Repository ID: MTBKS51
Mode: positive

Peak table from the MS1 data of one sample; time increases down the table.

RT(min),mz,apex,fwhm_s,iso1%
15.47,446.377,1.2e2,14,-
15.47,582.490,1.1e2,6,-
15.47,440.358,1.0e2,11,-
15.47,441.421,9.5e1,5,-
15.47,394.352,8.9e1,19,-
15.47,397.351,8.5e1,8,-
15.47,382.345,5.4e1,5,-
15.47,185.996,3.9e1,5,-
15.47,512.419,1.4e2,31,-
15.47,110.022,1.2e2,56,-
15.47,271.281,1.1e2,4,-
15.47,428.422,1.1e2,8,-
15.47,624.550,8.9e1,6,-
15.47,663.665,8.9e1,8,-
15.47,353.292,6.1e1,14,-
15.47,625.537,5.8e1,3,-
15.47,417.338,4.7e1,8,-
15.48,410.371,1.6e2,5,-
15.48,571.498,1.5e2,15,-
15.48,459.370,1.1e2,9,-
15.48,458.474,1.1e2,44,-
15.48,458.372,7.7e1,21,-
15.48,687.656,6.7e1,4,-
15.48,443.453,4.9e1,6,-
15.48,429.327,4.9e1,7,-
15.48,357.265,4.3e1,5,-
15.48,738.661,4.0e1,6,-
15.49,284.915,8.8e1,4,-
15.49,795.573,8.3e1,11,-
15.49,377.313,6.4e1,8,-
15.49,718.687,5.8e1,3,-
15.49,430.437,5.6e1,7,-
15.49,241.895,4.2e1,4,-
15.49,678.260,3.7e1,4,-
15.50,612.553,1.8e2,26,-
15.50,410.368,1.7e2,24,-
15.50,656.609,1.5e2,18,59
15.50,527.432,9.7e1,9,-
15.50,663.652,9.6e1,5,-
15.50,651.662,8.3e1,6,-
15.50,431.343,6.7e1,21,-
15.50,659.516,5.2e1,17,-
15.51,623.627,1.6e2,15,-
15.51,585.520,1.4e2,16,-
15.51,686.655,1.2e2,19,-
15.51,678.686,1.0e2,9,-
15.51,641.575,8.7e1,9,-
15.51,710.647,6.7e1,7,-
15.51,430.446,6.5e1,21,-
15.51,245.888,4.7e1,11,-
15.51,430.343,4.4e1,8,-
15.51,291.256,3.7e1,4,-
15.52,597.616,1.6e2,16,-
15.52,461.393,1.2e2,7,-
15.52,420.367,9.9e1,5,-
15.52,401.297,9.7e1,13,-
15.52,598.631,8.6e1,4,-
15.52,746.571,8.4e1,20,-
15.52,671.614,8.3e1,4,-
15.52,716.709,6.1e1,9,-
15.52,375.277,5.2e1,5,-
15.52,683.632,4.8e1,4,-
15.53,487.405,1.3e2,11,-
15.53,554.461,1.2e2,13,-
15.53,627.579,9.0e1,5,-
15.53,443.445,5.9e1,6,-
15.53,667.697,5.3e1,10,-
15.53,691.680,5.1e1,3,-
15.53,541.557,1.9e2,17,-
15.53,445.349,1.3e2,6,-
15.53,398.375,7.0e1,4,-
15.53,418.348,6.4e1,12,-
15.53,689.674,5.9e1,4,-
15.53,313.247,3.8e1,4,-
15.54,500.524,1.4e2,8,-
15.54,428.426,1.2e2,12,-
15.54,637.646,1.2e2,25,-
15.54,641.582,1.0e2,4,-
15.54,392.321,7.6e1,5,-
15.54,400.392,7.4e1,10,-
15.54,471.372,7.4e1,8,-
15.54,665.679,6.4e1,4,-
15.54,381.331,4.2e1,4,-
15.54,713.656,4.2e1,4,-
15.54,361.268,3.9e1,11,-
15.55,528.561,1.2e2,4,-
15.55,555.462,8.9e1,10,-
15.55,458.380,7.8e1,5,-
15.55,708.637,6.1e1,11,-
15.55,313.915,5.1e1,10,-
15.56,617.586,1.7e2,5,-
15.56,461.384,1.4e2,7,-
15.56,422.374,1.4e2,4,-
15.56,435.369,1.4e2,7,-
15.56,486.504,1.2e2,16,42
15.56,411.370,1.1e2,25,-
15.56,455.348,6.1e1,5,-
15.56,302.905,5.4e1,8,-
15.56,241.892,5.3e1,5,-
15.56,286.914,5.2e1,7,-
15.56,724.673,5.0e1,3,-
15.57,447.372,1.6e2,14,-
15.57,434.379,1.5e2,47,-
15.57,611.628,1.2e2,6,-
15.57,408.364,1.1e2,4,-
15.57,419.345,9.8e1,9,-
15.57,339.277,7.4e1,10,-
15.57,691.695,5.5e1,2,-
15.58,517.457,1.9e2,30,-
15.58,141.964,1.5e2,16,-
15.58,426.412,1.4e2,9,-
15.58,543.469,1.3e2,4,-
15.58,647.632,1.2e2,31,-
15.58,652.676,1.0e2,3,-
15.58,335.279,8.3e1,4,-
15.58,790.602,5.7e1,6,-
15.58,416.422,5.0e1,12,-
15.58,585.625,4.0e1,5,-
15.58,503.439,1.7e2,26,-
15.58,540.442,1.1e2,7,-
15.58,472.485,1.0e2,4,-
15.58,625.652,9.6e1,5,-
15.58,341.937,8.3e1,10,-
15.58,366.316,8.2e1,3,-
15.58,444.457,8.0e1,18,-
15.58,413.390,6.8e1,13,-
15.58,404.332,5.8e1,12,-
15.58,382.353,5.6e1,6,-
15.58,744.579,5.5e1,8,-
15.58,705.710,4.7e1,4,-
15.58,494.816,4.2e1,7,-
15.58,354.936,3.7e1,3,-
15.59,448.394,1.7e2,30,-
15.59,500.520,1.5e2,58,-
15.59,659.632,1.1e2,18,-
15.59,443.349,9.9e1,9,-
15.59,696.635,9.1e1,12,-
15.59,471.365,8.4e1,3,-
15.59,673.647,8.0e1,4,-
15.59,685.637,6.8e1,6,-
15.59,341.292,6.7e1,19,-
15.59,703.546,5.9e1,10,-
15.59,701.664,5.9e1,4,-
15.59,385.343,5.5e1,3,-
15.59,357.265,4.9e1,5,-
15.59,372.361,3.8e1,5,-
15.60,597.618,1.6e2,12,-
15.60,515.441,1.4e2,8,-
15.60,501.423,1.2e2,5,-
15.61,500.429,1.2e2,6,-
15.61,645.605,1.2e2,5,-
15.61,668.614,1.1e2,5,-
15.61,569.476,8.4e1,4,-
15.61,365.296,7.0e1,8,-
15.61,417.322,4.6e1,4,-
15.62,485.493,1.9e2,55,-
15.62,582.492,1.1e2,6,-
15.62,583.494,7.8e1,4,-
15.62,158.968,4.4e1,5,-
15.63,675.665,7.6e1,10,-
15.63,366.323,7.1e1,4,-
15.63,746.573,6.5e1,5,-
15.63,165.999,4.4e1,2,-
15.63,659.506,4.2e1,8,-
15.63,386.379,4.2e1,11,-
15.64,472.489,1.4e2,15,-
15.64,441.415,1.3e2,12,-
15.64,680.700,6.9e1,6,-
15.64,389.292,4.5e1,3,-
15.64,378.315,4.3e1,4,-
15.64,514.448,1.4e2,4,-
15.64,649.651,1.3e2,4,-
15.64,384.358,9.1e1,13,-
15.64,639.660,8.3e1,7,-
15.64,692.701,8.1e1,5,-
15.64,393.327,7.2e1,8,-
15.64,367.313,5.7e1,6,-
15.65,473.390,1.2e2,4,-
15.65,554.464,1.1e2,8,-
15.65,663.663,9.6e1,10,-
15.65,335.288,7.9e1,4,-
15.65,385.357,4.8e1,5,-
15.66,615.563,1.6e2,5,-
15.66,638.664,1.4e2,4,-
15.66,698.633,1.1e2,3,-
15.66,584.616,1.0e2,10,-
15.66,472.391,9.7e1,14,-
15.66,427.400,9.7e1,4,-
15.66,527.431,9.2e1,5,-
15.66,669.611,7.5e1,7,-
15.66,726.672,6.8e1,7,-
15.66,710.656,6.2e1,17,-
15.66,717.575,5.4e1,7,-
15.66,283.286,4.7e1,9,-
15.67,638.652,1.8e2,18,-
15.67,501.420,1.3e2,6,-
15.67,146.988,8.3e1,41,-
15.67,665.665,7.5e1,5,-
15.67,697.623,5.4e1,4,-
15.67,364.300,4.6e1,4,-
15.68,338.346,1.6e2,20,-
15.68,141.988,1.2e2,5,-
15.68,651.659,1.2e2,7,-
15.68,610.519,1.2e2,4,-
15.68,597.509,1.0e2,18,-
15.68,413.384,8.0e1,4,-
15.68,406.343,7.7e1,3,-
15.68,695.620,5.7e1,6,-
15.68,501.528,5.7e1,16,-
15.68,577.391,4.5e1,4,-
15.68,705.696,4.5e1,5,-
15.68,329.294,4.2e1,5,-
15.69,556.589,1.1e2,13,-
15.69,680.596,8.2e1,6,-
15.69,341.935,7.7e1,4,-
15.69,691.677,7.4e1,5,-
15.69,339.356,4.1e1,5,-
15.69,486.506,1.3e2,9,-
15.69,669.300,1.3e2,4,-
15.69,412.395,1.3e2,119,-
15.69,661.640,1.2e2,8,-
15.69,457.356,8.4e1,19,-
15.69,414.414,8.1e1,6,-
15.69,471.372,7.4e1,8,-
15.69,515.547,5.6e1,9,-
15.69,728.690,4.8e1,6,-
15.70,424.390,2.0e2,35,-
15.70,571.502,1.9e2,14,-
15.70,485.390,1.1e2,36,-
15.70,377.310,8.3e1,11,-
15.70,158.972,4.6e1,5,-
15.71,441.430,9.0e1,6,-
15.71,444.358,7.9e1,9,-
15.71,730.713,5.4e1,13,-
15.71,369.331,4.5e1,6,-
15.72,688.672,1.3e2,19,-
15.72,513.413,9.1e1,8,-
15.72,680.702,8.5e1,4,-
15.72,515.536,6.3e1,4,-
15.73,426.408,1.5e2,27,-
15.73,652.673,1.4e2,4,-
15.73,596.515,1.2e2,5,-
15.73,365.291,8.6e1,6,-
15.73,699.627,8.1e1,4,-
15.73,406.352,8.0e1,14,-
15.73,400.390,6.8e1,5,-
15.74,568.479,1.1e2,6,-
15.74,675.656,1.0e2,11,-
15.74,420.361,9.8e1,23,-
15.74,368.327,7.3e1,4,-
15.74,405.340,6.1e1,6,-
15.74,416.427,4.3e1,5,-
15.74,245.887,3.9e1,8,-
15.74,692.604,3.8e1,2,-
15.75,640.590,2.0e2,20,-
15.75,557.491,1.6e2,12,-
15.75,455.433,1.6e2,6,-
15.75,543.473,1.5e2,8,-
15.75,515.441,1.4e2,5,-
15.75,392.313,8.5e1,8,-
15.75,383.347,6.6e1,9,-
15.75,444.464,6.3e1,4,-
15.75,489.422,1.9e2,12,-
15.75,514.537,1.7e2,33,-
15.75,654.605,1.5e2,17,-
15.75,512.411,1.3e2,22,-
15.75,690.686,1.1e2,17,-
15.75,702.688,9.0e1,7,-
15.75,341.940,7.8e1,3,-
15.75,716.559,7.5e1,8,-
15.75,934.630,7.3e1,8,-
15.75,639.546,7.0e1,2,-
15.75,382.351,5.8e1,3,-
15.75,486.263,5.1e1,7,-
15.75,102.094,4.1e1,7,-
15.75,709.619,3.9e1,4,-
15.76,419.338,9.5e1,7,-
15.76,612.647,9.2e1,5,-
15.76,429.330,8.4e1,4,-
15.76,695.609,7.8e1,6,-
15.77,638.658,1.9e2,4,52
15.77,428.420,1.0e2,7,-
15.77,394.348,1.0e2,22,-
15.77,397.353,9.7e1,22,-
15.77,407.347,8.5e1,26,-
15.77,716.569,7.6e1,14,-
15.77,653.564,6.6e1,3,-
15.78,182.976,1.6e2,15,-
15.78,515.434,1.5e2,25,-
15.78,473.383,1.4e2,21,-
15.78,408.366,1.3e2,32,-
15.78,486.506,1.3e2,27,-
15.78,937.582,1.1e2,15,65
15.78,582.492,1.1e2,5,-
15.78,702.693,1.0e2,3,-
15.78,395.350,8.2e1,20,-
15.78,710.653,8.2e1,4,-
15.78,746.571,7.6e1,13,-
15.78,443.447,4.9e1,5,-
15.79,433.357,1.6e2,42,-
15.79,543.465,1.5e2,5,-
15.79,379.313,1.2e2,8,-
15.79,678.676,1.2e2,5,-
15.79,692.689,1.0e2,4,-
15.79,641.570,1.0e2,6,-
15.79,431.342,9.4e1,25,-
15.79,584.627,9.4e1,11,-
15.79,704.702,8.4e1,12,-
15.79,375.283,8.1e1,6,-
15.79,341.934,7.5e1,7,-
15.79,443.440,6.5e1,7,-
15.79,663.486,5.5e1,5,-
15.79,370.346,5.1e1,12,-
15.80,501.417,1.6e2,7,-
15.80,585.517,1.5e2,6,-
15.80,610.531,1.4e2,9,-
15.80,596.502,1.1e2,5,-
15.80,393.225,8.9e1,6,-
15.80,399.368,8.2e1,12,-
15.80,703.540,6.7e1,14,-
15.80,387.282,6.6e1,7,-
15.80,455.340,5.4e1,3,-
15.80,643.589,1.4e2,11,-
15.80,501.425,1.3e2,7,-
15.80,937.591,1.3e2,6,-
15.80,690.678,1.1e2,2,-
15.80,658.507,1.1e2,24,-
15.80,407.341,1.0e2,17,-
15.80,354.301,1.0e2,39,-
15.80,351.277,9.4e1,25,-
15.80,469.357,8.5e1,5,-
15.80,744.585,7.5e1,7,-
15.80,415.310,6.9e1,9,-
15.80,694.604,6.6e1,3,-
15.80,354.196,5.7e1,4,-
15.80,403.319,5.3e1,4,-
15.80,864.689,4.9e1,6,-
15.80,717.556,4.5e1,5,-
15.80,373.256,4.2e1,10,-
15.80,115.971,3.7e1,4,-
15.81,664.668,1.8e2,18,-
15.81,141.965,1.2e2,26,-
15.81,682.634,1.2e2,8,-
15.81,541.442,1.0e2,14,-
15.81,583.497,9.4e1,9,-
15.81,428.425,9.4e1,7,-
15.81,398.373,8.7e1,16,-
15.81,367.313,7.5e1,6,-
15.81,327.276,5.5e1,26,-
15.81,705.714,4.8e1,6,-
15.82,408.933,1.9e2,6,-
15.82,526.435,1.8e2,35,-
15.82,684.627,1.6e2,4,-
15.82,421.357,1.6e2,74,-
15.82,698.635,1.4e2,7,-
15.82,446.373,1.3e2,27,-
15.82,625.645,1.3e2,31,-
15.82,412.387,1.1e2,7,-
15.82,663.659,1.1e2,12,-
15.82,141.003,9.6e1,4,-
15.82,410.935,9.3e1,6,-
15.82,555.459,8.0e1,7,-
15.82,384.355,7.0e1,11,-
15.82,832.643,4.7e1,5,-
15.83,451.408,1.9e2,8,-
15.83,637.647,1.8e2,15,-
15.83,445.347,1.7e2,17,-
15.83,556.582,1.5e2,4,-
15.83,702.543,1.1e2,11,-
15.83,458.372,8.5e1,15,-
15.83,704.693,8.3e1,4,-
15.83,543.572,7.2e1,13,-
15.83,720.715,5.2e1,3,-
15.84,613.555,1.4e2,3,-
15.84,696.637,1.1e2,8,-
15.84,457.358,1.0e2,6,-
15.84,472.392,9.3e1,11,-
15.84,701.680,6.3e1,6,-
15.84,399.258,4.6e1,3,-
15.85,503.440,1.8e2,6,-
15.85,543.470,1.6e2,7,-
15.85,487.398,1.6e2,5,-
15.85,596.513,1.4e2,10,-
15.85,651.654,1.2e2,7,-
15.85,598.629,1.2e2,5,-
15.85,335.283,1.1e2,14,-
15.85,395.341,6.8e1,4,-
15.85,724.671,6.5e1,4,-
15.85,709.609,6.2e1,5,-
15.85,740.686,6.1e1,8,-
15.85,381.333,5.8e1,9,-
15.86,517.452,1.8e2,3,-
15.86,611.633,1.5e2,20,-
15.86,627.562,1.1e2,4,-
15.86,471.374,1.1e2,5,-
15.86,675.663,1.0e2,12,-
15.86,400.388,7.2e1,8,-
15.86,711.659,4.7e1,3,-
15.86,445.351,1.7e2,8,-
15.86,486.407,1.7e2,19,-
